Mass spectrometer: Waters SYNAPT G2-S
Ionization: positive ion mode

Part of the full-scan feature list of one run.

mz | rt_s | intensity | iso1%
215.103 | 94 | 1.4e3 | -
196.133 | 94 | 1.2e3 | -
137.988 | 94 | 1.2e3 | -
413.266 | 94 | 1.2e3 | -
403.060 | 94 | 7.9e2 | -
226.069 | 99 | 2.7e3 | -
357.079 | 99 | 1.6e3 | -
210.076 | 103 | 2.9e3 | -
213.074 | 108 | 3.8e3 | -
126.056 | 108 | 2.9e3 | -
137.071 | 108 | 2.6e3 | -
100.077 | 108 | 2.5e3 | -
191.082 | 108 | 2.4e3 | -
197.043 | 108 | 2.3e3 | -
237.087 | 108 | 2.3e3 | -
178.087 | 111 | 4.0e3 | -
286.073 | 111 | 3.8e3 | -
234.077 | 111 | 3.5e3 | -
241.119 | 111 | 3.3e3 | -
292.119 | 111 | 3.1e3 | -
224.092 | 111 | 3.1e3 | -
241.069 | 111 | 2.8e3 | -
219.047 | 111 | 2.8e3 | -
283.128 | 111 | 2.6e3 | -
182.118 | 111 | 2.4e3 | -
183.065 | 111 | 2.4e3 | -
149.072 | 111 | 1.7e3 | -
259.078 | 111 | 1.6e3 | -
178.123 | 116 | 4.0e3 | -
222.113 | 116 | 3.9e3 | -
312.181 | 116 | 3.3e3 | -
252.123 | 116 | 2.9e3 | -
250.108 | 116 | 2.7e3 | -
369.081 | 116 | 2.6e3 | -
155.071 | 116 | 2.6e3 | -
152.108 | 116 | 2.4e3 | -
251.102 | 120 | 3.8e3 | -
453.099 | 120 | 3.6e3 | -
215.089 | 120 | 3.4e3 | -
437.105 | 120 | 3.1e3 | -
